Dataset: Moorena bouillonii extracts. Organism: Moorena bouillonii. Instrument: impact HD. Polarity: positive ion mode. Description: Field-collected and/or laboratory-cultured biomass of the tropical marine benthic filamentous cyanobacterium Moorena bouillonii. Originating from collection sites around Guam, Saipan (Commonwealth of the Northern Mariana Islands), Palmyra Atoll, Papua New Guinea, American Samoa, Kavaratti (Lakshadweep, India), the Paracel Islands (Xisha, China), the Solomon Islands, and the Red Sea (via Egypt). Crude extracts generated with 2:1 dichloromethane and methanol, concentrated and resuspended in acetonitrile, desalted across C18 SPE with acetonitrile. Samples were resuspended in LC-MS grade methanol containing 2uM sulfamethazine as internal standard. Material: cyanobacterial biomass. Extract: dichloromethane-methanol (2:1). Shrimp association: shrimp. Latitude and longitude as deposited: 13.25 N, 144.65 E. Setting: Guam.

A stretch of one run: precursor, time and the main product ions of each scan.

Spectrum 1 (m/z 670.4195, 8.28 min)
strong (>30%): 380.2095 416.1867
medium (5-30%): 283.2489 311.2842 344.2261 381.2114 382.2063 383.2094 417.1912 418.1851 419.1916 668.5665 668.6198 670.4169
weak (<5%): 312.2892 398.2300 434.1878 634.4496 638.3912 667.5715

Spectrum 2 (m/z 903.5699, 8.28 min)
strong (>30%): 591.2605 592.2663 606.2869 623.2880 901.5947 903.5724
medium (5-30%): 461.2280 492.2497 519.2441 520.2430 521.2474 531.2289 547.2664 563.2638 575.2567 576.2687 593.2669 605.2618 607.2858 622.2722 624.2813 625.2691 627.2428 649.2983 869.5571 885.5546 886.5685 887.5621

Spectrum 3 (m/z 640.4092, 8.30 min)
strong (>30%): 604.4316 605.4348 606.4310 640.4081
medium (5-30%): 283.2511 311.2852 607.4305
weak (<5%): 284.2528 562.4259 568.4416 637.5213 638.5427

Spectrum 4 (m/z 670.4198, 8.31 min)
strong (>30%): 380.2094 382.2076 416.1877 418.1831
medium (5-30%): 283.2514 284.2515 311.2815 344.2325 381.2122 383.2098 417.1883 634.4412 638.3961 667.5496 668.5359 668.6226 670.4196
weak (<5%): 312.2884 345.2368 398.2223 419.1917 420.1935 436.1949 635.4415

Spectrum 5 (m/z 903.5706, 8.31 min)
strong (>30%): 520.2424 591.2580 592.2636 606.2826 623.2869 903.5659
medium (5-30%): 460.2271 492.2442 515.2409 519.2354 521.2517 531.2368 533.2613 563.2620 573.2394 575.2624 576.2744 593.2716 607.2856 624.2882 627.2410 635.2839 661.2996 870.5659 885.5672 886.5557 887.5620 901.5807

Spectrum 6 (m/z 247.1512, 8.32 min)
strong (>30%): 124.0610 148.0641
medium (5-30%): 107.0322 125.0639 165.0893 189.0910

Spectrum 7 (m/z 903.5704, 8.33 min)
strong (>30%): 520.2441 575.2628 591.2604 592.2617 606.2805 623.2830 661.3038 901.5854 903.5712
medium (5-30%): 460.2198 492.2581 515.2412 519.2338 521.2548 563.2655 576.2664 593.2770 607.2846 622.2810 624.2856 625.2952 627.2299 635.2875 662.3064 869.5604 885.5478 886.5686 887.5610

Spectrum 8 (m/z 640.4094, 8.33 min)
strong (>30%): 604.4310 605.4339 606.4291 640.4059
medium (5-30%): 283.2527 607.4357
weak (<5%): 311.2831 562.4225 568.4493 637.5682

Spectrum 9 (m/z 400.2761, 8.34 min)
strong (>30%): 400.2740
weak (<5%): 364.3127

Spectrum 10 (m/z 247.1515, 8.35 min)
strong (>30%): 124.0609
medium (5-30%): 107.0329 148.0632
weak (<5%): 83.0294 149.0599 165.0905

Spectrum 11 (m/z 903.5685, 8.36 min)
strong (>30%): 520.2455 575.2670 591.2591 606.2835 623.2886 661.3019 903.5692
medium (5-30%): 460.2236 492.2498 515.2385 519.2389 521.2469 531.2384 548.2701 563.2631 576.2626 592.2638 593.2739 607.2853 624.2849 627.2368 635.2800 662.3048 869.5623 870.5620 885.5601 886.5617 901.5898

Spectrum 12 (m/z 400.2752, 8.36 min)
strong (>30%): 400.2755
weak (<5%): 364.3099

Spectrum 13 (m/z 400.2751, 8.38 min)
strong (>30%): 400.2754
weak (<5%): 311.2877

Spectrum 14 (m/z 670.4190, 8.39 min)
strong (>30%): 380.2096 416.1885
medium (5-30%): 283.2529 311.2849 381.2112 382.2060 383.2127 417.1916 418.1841 667.5439 668.5481 670.4186
weak (<5%): 344.2340 398.2236 420.1832 634.4396 638.3833 668.6342

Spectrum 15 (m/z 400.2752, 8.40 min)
strong (>30%): 400.2748
medium (5-30%): 362.2427
weak (<5%): 364.3200

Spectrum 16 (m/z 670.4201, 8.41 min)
strong (>30%): 380.2093 416.1864
medium (5-30%): 283.2516 311.2838 381.2131 382.2067 417.1921 418.1850 667.5533 668.5440 668.6170 670.4194
weak (<5%): 284.2508 344.2328 419.1883 634.4467 638.3973

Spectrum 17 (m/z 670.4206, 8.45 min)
strong (>30%): 380.2089 416.1883
medium (5-30%): 283.2504 311.2858 344.2295 381.2108 382.2075 417.1968 418.1837 419.1870 638.3892 668.5566 668.6115 670.4193
weak (<5%): 95.0561 123.0132 153.0394 383.2112 384.2084 398.2183 634.4451 636.4360 667.4017 667.5390 668.4031

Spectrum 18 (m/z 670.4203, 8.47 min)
strong (>30%): 380.2092 382.2072 416.1877
medium (5-30%): 283.2494 311.2842 381.2106 383.2079 417.1951 418.1866 419.1845 420.1754 638.3901 668.5543 668.6138 670.4155
weak (<5%): 312.2859 344.2324 398.2292 634.4417 667.5220

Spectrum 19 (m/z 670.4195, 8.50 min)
strong (>30%): 380.2091 382.2053 416.1876 418.1840
medium (5-30%): 283.2480 311.2816 312.2866 381.2122 383.2097 417.1941 419.1844 667.4005 667.5430 668.5557 668.6378 670.4173
weak (<5%): 135.0926 237.0940 295.1409 398.2194 635.4813 639.3990 667.4567

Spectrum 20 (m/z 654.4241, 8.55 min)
strong (>30%): 618.4471 619.4490 620.4429 654.4236
medium (5-30%): 621.4446
weak (<5%): 380.1711 616.4361 651.5428 652.5811

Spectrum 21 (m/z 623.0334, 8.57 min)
strong (>30%): 477.9859 540.0034 558.0153 623.0324
medium (5-30%): 289.9309 291.9272 329.9476 331.9454 351.9509 393.9622 413.9691 415.9659 455.9815 457.9766 475.9900 541.0074
weak (<5%): 333.9391 373.9581 395.9613 620.5361

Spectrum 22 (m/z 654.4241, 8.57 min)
strong (>30%): 618.4478 619.4510 620.4460 654.4245
medium (5-30%): 621.4504
weak (<5%): 622.4445 652.5630

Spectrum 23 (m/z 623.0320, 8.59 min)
strong (>30%): 477.9841 540.0035 623.0318
medium (5-30%): 287.9352 289.9296 290.9154 331.9429 333.9409 351.9494 393.9630 413.9731 415.9686 455.9851 475.9901 478.9817 541.0065 558.0177 620.5283
weak (<5%): 269.9223 274.9208 291.9225 329.9483 353.9480 416.9553 457.9829 559.0164 620.5712

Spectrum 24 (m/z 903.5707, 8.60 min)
strong (>30%): 575.2663 591.2605 592.2646 623.2859 661.3022 901.5851 903.5698
medium (5-30%): 515.2422 520.2437 531.2391 532.2404 547.2651 559.2309 563.2664 564.2698 576.2714 593.2657 606.2836 607.2656 622.2858 624.2896 625.2749 627.2400 662.3060 663.3128 869.5574 870.5609 885.5495

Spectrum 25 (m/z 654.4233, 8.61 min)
strong (>30%): 618.4454 619.4464 620.4425 654.4252
medium (5-30%): 380.1735 621.4496 651.5541 652.5762
weak (<5%): 123.0133 311.2888 617.4424 651.5062 652.3961

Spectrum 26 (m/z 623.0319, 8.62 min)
strong (>30%): 477.9862 540.0035 623.0323
medium (5-30%): 269.9221 289.9302 331.9443 351.9483 353.9457 393.9611 395.9596 413.9700 415.9650 455.9825 457.9782 475.9882 541.0037 558.0156 559.0124
weak (<5%): 125.9638 247.9160 291.9291 292.9124 311.9391 329.9478

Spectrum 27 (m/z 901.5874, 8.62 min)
strong (>30%): 591.2590 592.2651 623.2829 901.5836
medium (5-30%): 515.2439 531.2358 559.2307 563.2651 575.2639 576.2671 593.2654 594.2713 606.2847 607.2548 608.2549 622.2867 624.2870 625.2809 627.2419 661.2970 662.3062 869.5630 870.5668 886.5651
weak (<5%): 516.2477 520.2416 560.2360 626.2235

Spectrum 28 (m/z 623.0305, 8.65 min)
strong (>30%): 477.9857 540.0040 623.0316
medium (5-30%): 289.9332 331.9416 349.9543 351.9516 393.9640 413.9708 415.9621 455.9861 457.9781 475.9907 541.0087 558.0146
weak (<5%): 247.9199 269.9223 290.9134 291.9221 311.9353 329.9494 333.9370 391.9742 478.9768

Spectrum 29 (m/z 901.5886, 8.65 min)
strong (>30%): 591.2592 592.2632 623.2869 901.5839
medium (5-30%): 520.2424 531.2415 559.2350 560.2363 563.2644 564.2743 575.2627 590.2514 593.2735 607.2554 622.2783 624.2924 625.2845 627.2422 661.3008 869.5618 870.5674 871.5661 886.5701
weak (<5%): 532.2457 589.2446 606.2789 608.2542 662.3162

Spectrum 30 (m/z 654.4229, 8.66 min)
strong (>30%): 618.4465 619.4490 620.4481 654.4264
medium (5-30%): 621.4448
weak (<5%): 380.1716 582.4771 652.5807

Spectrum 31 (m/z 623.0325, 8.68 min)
strong (>30%): 540.0035 623.0312
medium (5-30%): 331.9435 353.9506 373.9575 393.9626 413.9688 415.9640 455.9830 457.9810 475.9897 477.9860 541.0110 558.0123
weak (<5%): 269.9221 289.9301 329.9514 351.9513 416.9541 478.9809 559.0185 620.5272

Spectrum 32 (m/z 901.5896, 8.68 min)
strong (>30%): 591.2579 592.2624 623.2859 901.5822
medium (5-30%): 519.2410 531.2385 559.2326 560.2346 563.2634 564.2667 575.2668 576.2686 593.2641 607.2566 608.2597 622.2811 624.2852 625.2758 661.2970 662.3090 869.5609 870.5704
weak (<5%): 520.2421 532.2346 589.2498 626.2728 871.5701 885.5616

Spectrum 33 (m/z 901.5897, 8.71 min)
strong (>30%): 591.2599 592.2623 623.2850 901.5875
medium (5-30%): 520.2413 531.2413 547.2654 559.2347 563.2639 564.2723 575.2622 576.2722 589.2413 593.2645 606.2799 607.2530 608.2592 622.2801 624.2944 625.2851 661.3036 869.5562 870.5587
weak (<5%): 503.2469 532.2676 590.2493 627.2432 885.5486

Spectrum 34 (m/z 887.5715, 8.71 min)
strong (>30%): 539.2391 885.5576 887.5715
medium (5-30%): 515.2457 575.2663 576.2687 593.2344 593.2777 609.2624 615.2533
weak (<5%): 487.2468 547.2705 591.2632 594.2573 869.5560

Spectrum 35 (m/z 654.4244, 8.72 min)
strong (>30%): 618.4466 619.4532 620.4484 654.4240
medium (5-30%): 582.4666 621.4435
weak (<5%): 97.0332 283.2501 380.1794 652.5318 652.6058

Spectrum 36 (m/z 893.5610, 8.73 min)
strong (>30%): 539.2405 540.2420 615.2569 893.5596
medium (5-30%): 541.2433 616.2631
weak (<5%): 583.2292

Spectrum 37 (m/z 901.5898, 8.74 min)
strong (>30%): 591.2612 592.2606 623.2878 901.5867
medium (5-30%): 531.2339 559.2310 563.2646 575.2650 576.2659 590.2493 606.2983 607.2594 608.2543 622.2796 624.2848 625.2768 626.2621 661.3056 869.5619 870.5632 871.5701
weak (<5%): 515.2502 520.2469 532.2449 560.2392 564.2734 593.2637 885.5613

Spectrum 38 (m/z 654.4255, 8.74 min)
strong (>30%): 618.4474 619.4512 620.4468 654.4225
medium (5-30%): 621.4501
weak (<5%): 251.1159 576.4388 582.4761 652.6000

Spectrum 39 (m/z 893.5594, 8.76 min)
strong (>30%): 539.2404 540.2434 615.2570 893.5602
medium (5-30%): 541.2451 616.2607
weak (<5%): 583.2303

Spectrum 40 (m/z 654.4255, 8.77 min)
strong (>30%): 618.4471 619.4526 620.4469 654.4236
medium (5-30%): 621.4483 652.5572
weak (<5%): 177.0668 209.0594 237.0945 576.4330 652.6579

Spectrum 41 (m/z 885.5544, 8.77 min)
strong (>30%): 885.5575
medium (5-30%): 515.2371 575.2618 576.2606
weak (<5%): 473.2296 539.2368 577.2800 591.2764 593.2731 608.2631 609.2693 610.2809 611.2581 825.5227 826.5500

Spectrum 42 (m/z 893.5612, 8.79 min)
strong (>30%): 539.2400 540.2429 615.2566 893.5596
medium (5-30%): 541.2390 583.2321 616.2601
weak (<5%): 614.2549 617.2578

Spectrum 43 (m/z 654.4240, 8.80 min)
strong (>30%): 618.4491 619.4514 620.4451 654.4232
medium (5-30%): 582.4810 621.4507
weak (<5%): 651.5499

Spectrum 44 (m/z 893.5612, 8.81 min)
strong (>30%): 539.2408 540.2428 615.2581 893.5618
medium (5-30%): 541.2398 616.2592
weak (<5%): 583.2288

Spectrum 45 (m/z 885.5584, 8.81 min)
strong (>30%): 885.5576
medium (5-30%): 575.2648
weak (<5%): 473.2229 487.2428 515.2397 531.2417 547.2782 576.2693 577.2678 591.2612 607.2681 608.2614 609.2731 825.5447 869.5631

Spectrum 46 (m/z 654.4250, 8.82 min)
strong (>30%): 618.4472 619.4512 620.4485 654.4221
medium (5-30%): 621.4560
weak (<5%): 651.5715 652.6192

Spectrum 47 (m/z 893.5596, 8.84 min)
strong (>30%): 539.2401 540.2417 615.2592 893.5616
medium (5-30%): 541.2454 616.2620
weak (<5%): 583.2327

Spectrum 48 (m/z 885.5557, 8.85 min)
strong (>30%): 885.5578
medium (5-30%): 575.2631
weak (<5%): 515.2372 516.2468 547.2763 576.2662 591.2537 592.2691 593.2664 607.2548 608.2661 609.2616 825.5260 826.5502 827.5461 869.5643

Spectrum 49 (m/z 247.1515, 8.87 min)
strong (>30%): 124.0605 148.0629
medium (5-30%): 83.0292 125.0625 165.0906
weak (<5%): 107.0323

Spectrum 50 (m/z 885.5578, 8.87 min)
strong (>30%): 885.5560
medium (5-30%): 575.2706 609.2675
weak (<5%): 515.2440 547.2558 576.2672 591.2711 592.2678 607.2598 608.2528 825.5367 827.5533 869.5659

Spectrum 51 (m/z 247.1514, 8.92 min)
strong (>30%): 124.0610
medium (5-30%): 107.0316 125.0633 148.0627 165.0903
